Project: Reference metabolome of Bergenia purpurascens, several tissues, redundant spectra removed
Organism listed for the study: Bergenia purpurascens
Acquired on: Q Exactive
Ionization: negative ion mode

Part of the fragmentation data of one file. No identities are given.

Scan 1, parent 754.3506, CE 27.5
Peak m/z;Abund
61.9883;100

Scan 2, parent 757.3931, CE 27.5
Peak m/z;Abund
59.0138;30
61.9881;100
78.9588;42
84.0537;22
183.8815;26
207.1036;27
211.1342;69
225.1133;47
277.2159;70
423.4247;28
492.6982;26
510.1168;27
721.4216;28
757.4012;75

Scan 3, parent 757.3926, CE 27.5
Peak m/z;Abund
61.9883;32
78.9590;55
96.9693;24
152.9950;25
178.0945;15
207.1025;18
225.1130;31
247.8363;17
277.2167;55
304.8288;17
434.8647;15
528.4619;22
757.3956;100

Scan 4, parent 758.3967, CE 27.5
Peak m/z;Abund
61.9883;100

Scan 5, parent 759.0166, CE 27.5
Peak m/z;Abund
59.0137;58
115.0249;2
117.0042;2
159.0148;22
174.9924;23
201.0254;11
217.0028;100
218.0056;3
301.0262;9
317.0038;18
332.9819;4
359.0140;8
374.9922;13
459.0155;5
474.9919;7
541.0052;2
556.9828;16
557.9830;2

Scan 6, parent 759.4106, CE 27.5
Peak m/z;Abund
61.9881;42
70.9559;17
78.9591;100
152.9954;29
209.1182;68
227.1291;30
253.2175;49
277.2176;43
311.2220;17
314.1009;18
410.9583;15
447.2163;30
580.1751;16

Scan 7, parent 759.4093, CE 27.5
Peak m/z;Abund
61.8898;5
61.9883;100
66.8981;6
78.9591;10
111.0745;6
211.1336;35
293.2126;33
447.2236;9
485.8346;6
494.6744;6
502.1231;6
759.4127;38

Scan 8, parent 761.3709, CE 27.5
Peak m/z;Abund
59.0138;100
61.9882;2
85.0043;5
103.0150;73

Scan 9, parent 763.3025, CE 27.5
Peak m/z;Abund
85.0295;6
93.0346;4
191.0561;100
192.0596;2
367.1033;21

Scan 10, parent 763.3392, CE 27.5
Peak m/z;Abund
60.9931;16
87.0089;3
88.9881;100
89.0245;18
209.1182;14
227.1275;2

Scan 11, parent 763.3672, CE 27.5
Peak m/z;Abund
59.0137;24
59.9550;2
60.9930;6
61.9883;100
72.9930;4
73.9183;2
85.0043;7
88.9882;31
90.0327;3
92.9279;7
103.0148;10
116.9285;12
171.1040;3
202.1911;3
209.1188;26
210.1219;6
211.1343;5
227.1288;8
246.8844;3
253.0932;5
269.9145;2
281.1754;9
763.3676;8

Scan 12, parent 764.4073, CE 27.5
Peak m/z;Abund
59.0138;8
61.9882;6
71.0136;3
83.0504;4
101.0245;3
103.0150;3
105.0193;3
163.1129;3
165.1286;3
183.1386;4
209.1183;90
210.1215;6
211.1339;100
212.1376;4
227.1288;15
235.0825;3
253.0925;8
429.2135;2
445.2071;7
447.2227;12
621.3271;2
639.3373;5

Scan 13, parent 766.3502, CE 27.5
Peak m/z;Abund
61.9883;100

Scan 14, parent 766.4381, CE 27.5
Peak m/z;Abund
59.0138;5
71.0139;3
83.0502;4
101.0245;2
163.1129;2
209.1182;75
210.1208;3
227.1291;10
235.0821;7
253.0923;10
277.2171;100
278.2204;6

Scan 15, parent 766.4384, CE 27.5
Peak m/z;Abund
59.0138;3
83.0502;4
163.1128;3
209.1183;100
210.1215;3
227.1288;13
253.0931;7
277.2172;50
278.2203;2
445.2079;3

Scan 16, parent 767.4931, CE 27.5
Peak m/z;Abund
60.9930;14
87.0087;2
88.9880;100
89.0244;13

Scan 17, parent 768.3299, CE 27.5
Peak m/z;Abund
61.9883;100
96.9600;4

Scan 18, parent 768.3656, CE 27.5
Peak m/z;Abund
61.9883;100

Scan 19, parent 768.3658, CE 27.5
Peak m/z;Abund
61.9883;100
96.9602;2

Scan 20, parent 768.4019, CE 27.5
Peak m/z;Abund
61.9883;100

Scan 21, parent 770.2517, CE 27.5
Peak m/z;Abund
61.9883;100

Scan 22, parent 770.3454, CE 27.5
Peak m/z;Abund
61.9883;100
80.9651;3

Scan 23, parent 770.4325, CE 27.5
Peak m/z;Abund
61.9883;100

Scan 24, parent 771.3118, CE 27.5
Peak m/z;Abund
61.9883;3
78.9591;3
79.9573;3
96.9601;100
209.1183;3
265.0754;3

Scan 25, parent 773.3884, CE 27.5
Peak m/z;Abund
59.0138;4
61.9883;13
71.0137;3
78.9591;4
83.0503;3
96.9601;2
111.0809;2
171.1026;4
195.1397;3
197.1180;2
209.1183;100
210.1218;8
211.1343;4
227.1293;23
235.0817;2
253.0933;14
291.1966;66
292.2002;5
293.2116;6
294.2148;6
445.2081;10
493.8647;2
509.2715;2
527.2859;4
564.2957;2
719.4002;6
737.4098;5
773.3928;15

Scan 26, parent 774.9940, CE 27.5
Peak m/z;Abund
59.0137;64
117.0046;2
132.9820;4
159.0148;20
174.9923;33
201.0254;6
217.0028;100
218.0069;3
274.9934;3
290.9714;4
301.0268;4
317.0038;22
332.9818;17
359.0150;4
374.9916;18
474.9935;10
490.9701;4
532.9838;3
556.9829;11
557.9865;2
572.9611;11
632.9808;8
714.9717;5

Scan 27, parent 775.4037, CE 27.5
Peak m/z;Abund
59.0138;4
61.9882;9
78.9590;4
89.0240;3
91.9170;3
113.0248;3
209.0979;5
209.1182;81
210.1227;4
211.1341;3
227.1294;21
235.0816;3
253.0934;23
275.2004;4
293.2122;100
294.2146;6
370.0036;3
445.2073;6
529.2994;7
775.4036;54

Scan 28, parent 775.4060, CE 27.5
Peak m/z;Abund
61.9883;100
65.0941;7
73.0854;6
78.9591;9
129.1605;6
148.1449;6
209.1163;8
211.1342;21
226.1440;6
227.1260;6
253.0922;9
253.9535;7
291.1970;17
293.2128;22
309.2075;9
387.4419;5
447.2197;8
482.4706;7
695.4035;7
775.4005;37

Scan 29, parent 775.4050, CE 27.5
Peak m/z;Abund
59.0136;10
61.9883;88
70.9489;9
78.9190;9
78.9590;24
109.0654;9
197.1182;18
207.1022;12
209.1182;30
211.1341;100
227.1297;15
235.0827;19
253.0929;24
291.1976;16
293.2120;30
309.2067;49
414.2860;10
447.2229;23
461.2093;10
590.8264;8
612.1807;9
649.8135;8
737.4077;14
775.4063;63

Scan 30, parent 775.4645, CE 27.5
Peak m/z;Abund
78.9590;4
79.9573;3
96.9601;100

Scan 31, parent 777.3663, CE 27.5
Peak m/z;Abund
59.0138;100
103.0150;74
209.1182;3

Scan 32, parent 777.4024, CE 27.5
Peak m/z;Abund
59.0138;100
61.9883;14
85.0043;4
103.0149;70

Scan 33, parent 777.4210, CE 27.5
Peak m/z;Abund
61.9884;30
65.0946;6
70.9556;8
78.9591;22
89.8794;6
152.9953;11
165.0441;6
190.0732;7
201.1132;45
209.1180;78
211.1345;17
223.1343;23
227.1285;19
235.0831;14
253.0929;23
277.2169;100
291.1951;7
293.2121;23
402.4760;7
450.8721;7
465.2246;8
513.3056;10
521.2194;6
697.4154;14
777.4183;25

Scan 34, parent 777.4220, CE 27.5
Peak m/z;Abund
57.9517;6
59.9721;5
61.9882;69
78.9590;37
152.9958;15
209.1185;100
210.1227;8
211.1339;18
227.1286;28
235.0812;8
253.0930;21
293.2110;9
295.2282;66
298.3359;6
309.2047;7
329.2317;9
445.2078;18
577.5177;7
777.4205;61

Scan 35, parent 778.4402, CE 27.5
Peak m/z;Abund
59.0137;6
61.9882;3
71.0138;3
89.0244;3
101.0243;3
167.1075;2
179.1443;3
195.1388;13
205.1230;7
209.1183;4
223.1339;100
224.1376;4
235.0827;7
253.0928;19
275.2018;4
277.2165;6
278.2200;2
293.2123;85
294.2158;6
459.2233;18
529.2988;4
735.4326;4
778.4351;2

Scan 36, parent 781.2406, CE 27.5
Peak m/z;Abund
163.0035;3
164.0112;2
190.0271;3
190.9984;9
192.0064;100
193.0135;12
194.0218;3
205.0138;4
207.0298;71
208.0333;3
233.0093;2
234.0167;13
237.0390;2
249.0407;13
312.0477;4
327.0720;34
328.0744;2
354.0607;2
369.0824;46
370.0861;3
411.0927;5
489.1249;15

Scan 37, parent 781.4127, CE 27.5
Peak m/z;Abund
82.9542;4
84.9512;11
85.0043;100
211.1340;4
277.2166;3

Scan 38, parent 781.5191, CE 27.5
Peak m/z;Abund
59.0138;100
103.0149;88

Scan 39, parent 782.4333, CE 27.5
Peak m/z;Abund
59.0137;3
69.9482;2
71.0137;2
83.0503;4
101.0243;3
116.9284;2
163.1127;4
195.1392;3
209.1182;100
210.1207;5
211.1330;3
223.1348;2
227.1287;11
235.0815;4
253.0931;10
275.2017;3
293.2122;43
294.2156;3
445.2093;3

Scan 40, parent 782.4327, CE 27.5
Peak m/z;Abund
59.0138;10
71.0138;5
83.0505;4
89.0245;4
101.0243;5
116.9287;13
163.1133;3
165.1288;2
195.1390;9
209.1182;94
210.1213;4
211.1340;25
212.1393;3
223.1339;5
227.1285;14
235.0823;3
253.0928;20
275.2007;8
291.1962;8
293.2122;100
294.2157;6
309.2076;4
529.2988;2

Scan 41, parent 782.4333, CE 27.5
Peak m/z;Abund
59.0137;4
71.0138;3
89.0245;2
101.0245;3
111.0817;5
169.1235;2
183.1391;6
197.1184;23
199.1336;2
209.1177;5
211.1339;100
212.1370;3
227.1284;3
235.0814;5
253.0923;13
291.1964;16
293.2121;6
309.2069;44
447.2222;8

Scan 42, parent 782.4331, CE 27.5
Peak m/z;Abund
59.0137;6
71.0138;4
85.0043;4
89.0244;2
101.0242;3
111.0813;4
113.0245;3
183.1391;6
197.1180;19
199.1337;3
209.1181;19
211.1339;100
212.1385;5
227.1290;5
235.0822;8
253.0932;14
291.1967;12
293.2122;12
309.2070;39
310.2083;2
447.2231;8

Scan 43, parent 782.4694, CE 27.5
Peak m/z;Abund
59.0138;3
71.0139;4
80.9651;4
101.0241;2
183.1384;5
211.1340;100
212.1368;3
253.0921;5
277.2172;52
278.2202;3
447.2248;10

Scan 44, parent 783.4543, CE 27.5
Peak m/z;Abund
59.0138;9
61.9881;3
71.0138;4
89.0245;2
101.0242;2
183.1393;6
195.1384;5
201.1132;3
209.1179;6
211.1340;100
212.1370;4
223.1330;2
235.0812;5
253.0927;15
275.2017;5
277.2172;7
293.2124;60
294.2153;4
447.2252;9
487.3443;2
529.3029;2

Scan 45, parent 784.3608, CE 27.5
Peak m/z;Abund
61.9883;100

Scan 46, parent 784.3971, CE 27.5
Peak m/z;Abund
61.9883;100

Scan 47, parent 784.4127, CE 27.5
Peak m/z;Abund
61.9883;100

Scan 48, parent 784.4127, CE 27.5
Peak m/z;Abund
61.9883;100

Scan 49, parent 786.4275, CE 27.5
Peak m/z;Abund
61.9883;100

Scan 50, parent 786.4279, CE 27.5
Peak m/z;Abund
61.9883;100

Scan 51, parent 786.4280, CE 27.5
Peak m/z;Abund
61.9883;100
